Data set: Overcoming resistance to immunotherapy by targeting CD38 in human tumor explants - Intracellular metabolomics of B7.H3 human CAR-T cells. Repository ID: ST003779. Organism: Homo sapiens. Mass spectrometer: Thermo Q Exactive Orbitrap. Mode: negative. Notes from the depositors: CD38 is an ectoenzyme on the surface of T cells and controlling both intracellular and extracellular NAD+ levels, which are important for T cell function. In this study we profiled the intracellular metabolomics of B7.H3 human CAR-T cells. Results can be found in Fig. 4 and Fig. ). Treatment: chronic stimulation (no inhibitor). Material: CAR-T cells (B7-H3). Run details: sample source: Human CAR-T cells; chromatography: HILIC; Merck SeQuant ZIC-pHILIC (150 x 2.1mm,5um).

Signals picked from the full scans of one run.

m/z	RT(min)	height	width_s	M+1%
135.030	3.43	8.1e5	11	-
117.019	3.43	6.4e5	15	-
89.024	3.43	6.3e5	13	-
217.035	3.43	5.8e5	15	-
119.035	3.43	2.7e5	47	-
168.999	3.45	5.1e5	13	-
161.009	3.45	3.6e5	12	-
171.067	3.47	1.4e6	4	-
136.051	3.47	1.3e6	4	-
175.062	3.47	1.2e6	4	-
157.052	3.47	1.1e6	4	-
120.056	3.47	1.1e6	5	-
130.041	3.47	1.0e6	4	-
147.067	3.47	1.0e6	4	-
154.947	3.47	9.2e5	5	-
159.067	3.47	9.2e5	4	-
119.025	3.47	9.2e5	5	-
162.067	3.47	8.8e5	4	-
137.035	3.47	8.5e5	6	-
189.078	3.47	8.3e5	4	-
150.067	3.47	8.1e5	4	-
124.051	3.47	7.8e5	5	-
160.051	3.47	7.1e5	5	-
177.078	3.47	7.0e5	4	-
187.062	3.47	6.8e5	4	-
186.078	3.47	6.8e5	5	-
216.089	3.47	6.7e5	6	-
202.073	3.47	6.7e5	5	-
149.047	3.47	6.7e5	5	-
172.063	3.47	6.6e5	4	-
161.046	3.47	6.5e5	5	-
173.047	3.47	6.4e5	5	-
164.046	3.47	6.4e5	4	-
123.020	3.47	5.8e5	4	-
214.073	3.47	5.7e5	5	-
178.062	3.47	5.7e5	4	-
133.041	3.47	5.6e5	5	-
166.062	3.47	5.5e5	4	-
105.046	3.47	5.4e5	5	-
146.036	3.47	5.4e5	4	-
198.078	3.47	5.2e5	5	-
150.031	3.47	5.1e5	4	-
191.057	3.47	5.0e5	6	-
200.094	3.47	5.0e5	5	-
120.020	3.47	4.9e5	5	-
201.078	3.47	4.9e5	6	-
144.057	3.47	4.7e5	7	-
200.056	3.47	4.5e5	28	-
146.072	3.47	4.5e5	5	-
173.083	3.47	4.3e5	6	-
184.062	3.47	4.3e5	6	-
203.057	3.47	4.2e5	4	-
176.046	3.47	4.2e5	5	-
158.047	3.47	4.2e5	5	-
138.067	3.47	4.1e5	5	-
174.067	3.47	4.1e5	4	-
188.057	3.47	4.1e5	5	-
190.062	3.47	3.9e5	4	-
162.031	3.47	3.8e5	5	-
168.030	3.47	3.8e5	16	-
135.020	3.47	3.8e5	5	-
194.057	3.47	3.7e5	5	-
241.084	3.47	3.6e5	5	-
116.025	3.47	3.6e5	7	-
159.031	3.47	3.5e5	5	-
158.036	3.47	3.4e5	5	-
255.099	3.47	3.4e5	5	-
185.046	3.47	3.4e5	9	-
177.041	3.47	3.3e5	5	-
229.084	3.47	3.3e5	5	-
108.056	3.47	3.3e5	4	-
147.031	3.47	3.0e5	5	-
225.089	3.47	3.0e5	5	-
199.062	3.47	2.9e5	5	-
153.030	3.47	2.9e5	6	-
164.083	3.47	2.9e5	6	-
196.062	3.47	2.8e5	6	-
180.078	3.47	2.8e5	5	-
210.078	3.47	2.7e5	7	-
192.078	3.47	2.7e5	6	-
185.083	3.47	2.6e5	7	-
136.015	3.47	2.6e5	6	-
226.073	3.47	2.5e5	6	-
237.089	3.47	2.5e5	6	-
127.051	3.47	2.4e5	4	-
199.072	3.47	2.4e5	18	-
215.057	3.47	2.4e5	5	-
208.072	3.47	2.4e5	6	-
254.078	3.47	2.4e5	20	-
112.040	3.47	2.3e5	6	-
267.099	3.47	2.1e5	6	-
188.094	3.47	2.1e5	7	-
143.036	3.47	2.0e5	5	-
203.067	3.47	2.0e5	19	-
206.057	3.47	2.0e5	7	-
144.020	3.47	1.9e5	7	-
253.084	3.47	1.9e5	5	-
269.078	3.47	1.9e5	7	-
242.068	3.47	1.9e5	7	-
286.104	3.47	1.9e5	12	-
139.015	3.47	1.8e5	6	-
243.062	3.47	1.8e5	14	-
252.099	3.47	1.7e5	7	-
252.062	3.47	1.7e5	23	-
232.924	3.49	1.1e6	4	-
125.035	3.49	7.0e5	4	-
108.020	3.49	5.7e5	4	-
152.046	3.49	5.5e5	6	-
111.020	3.49	5.4e5	4	-
110.036	3.49	4.8e5	6	-
95.025	3.49	4.1e5	5	-
139.076	3.49	4.0e5	12	-
113.035	3.49	3.8e5	5	-
138.031	3.49	3.7e5	9	-
97.040	3.49	3.2e5	5	-
92.025	3.49	3.1e5	6	-
167.057	3.49	2.8e5	6	-
189.041	3.49	2.4e5	19	-
155.046	3.49	2.1e5	9	-
112.015	3.49	1.8e5	6	-
112.004	3.49	1.7e5	7	-
355.067	3.52	2.1e5	27	-
284.041	3.56	8.7e5	21	16
87.045	3.56	6.6e5	19	-
167.046	3.58	5.0e5	19	-
203.019	3.58	3.9e5	19	-
299.040	3.58	3.1e5	23	-
313.056	3.58	2.3e5	30	-
270.062	3.58	2.0e5	21	-
121.052	3.60	4.7e5	5	-
325.020	3.64	2.2e5	19	-
350.052	3.64	1.7e5	37	-
243.050	3.68	1.5e6	23	11
232.924	3.68	1.2e6	5	-
132.056	3.68	1.2e6	6	-
121.052	3.68	1.1e6	5	-
148.051	3.68	9.9e5	5	-
163.062	3.68	9.7e5	5	-
136.051	3.68	9.1e5	5	-
126.019	3.68	5.7e5	17	-
124.051	3.68	4.9e5	10	-
107.025	3.68	4.3e5	5	-
164.046	3.68	4.2e5	6	-
111.056	3.68	4.2e5	16	-
189.078	3.68	4.2e5	7	-
108.020	3.68	4.1e5	5	-
150.031	3.68	3.8e5	5	-
110.036	3.68	3.8e5	5	-
92.025	3.68	3.1e5	5	-
113.035	3.68	3.1e5	5	-
183.041	3.68	2.2e5	29	-
221.030	3.70	4.2e5	28	-
177.078	3.72	4.4e5	15	-
138.067	3.72	2.7e5	10	-
315.046	3.74	4.2e5	17	-
420.991	3.74	2.7e5	28	-
393.023	3.74	1.7e5	16	-
154.014	3.76	8.3e5	31	-
225.051	3.76	6.1e5	31	-
359.043	3.76	3.8e5	10	-
125.072	3.76	1.8e5	25	-
121.052	3.78	1.5e6	5	-
148.051	3.78	1.4e6	5	-
122.036	3.78	1.3e6	5	-
163.062	3.78	1.3e6	5	-
134.036	3.78	1.1e6	5	-
133.052	3.78	1.0e6	5	-
171.067	3.78	1.0e6	6	-
136.051	3.78	8.6e5	5	-
175.062	3.78	8.5e5	7	-
118.041	3.78	8.3e5	5	-
159.067	3.78	7.6e5	6	-
157.052	3.78	7.5e5	5	-
189.078	3.78	6.6e5	6	-
202.073	3.78	6.4e5	12	-
147.067	3.78	6.2e5	6	-
120.056	3.78	5.8e5	5	-
119.025	3.78	5.6e5	5	-
130.041	3.78	5.4e5	5	-
186.078	3.78	5.3e5	10	-
150.067	3.78	5.0e5	6	-
149.047	3.78	4.8e5	6	-
160.051	3.78	4.7e5	5	-
162.067	3.78	4.5e5	6	-
164.046	3.78	4.3e5	7	-
161.047	3.78	4.3e5	12	-
187.062	3.78	4.2e5	6	-
198.078	3.78	4.2e5	7	-
214.073	3.78	4.1e5	5	-
172.062	3.78	4.0e5	6	-
173.046	3.78	4.0e5	5	-
108.020	3.78	3.9e5	7	-
166.062	3.78	3.7e5	6	-
105.046	3.78	3.7e5	5	-
146.072	3.78	3.5e5	6	-
193.073	3.78	3.5e5	10	-
146.036	3.78	3.3e5	5	-
173.083	3.78	3.3e5	9	-
201.078	3.78	3.3e5	6	-
225.089	3.78	3.2e5	9	-
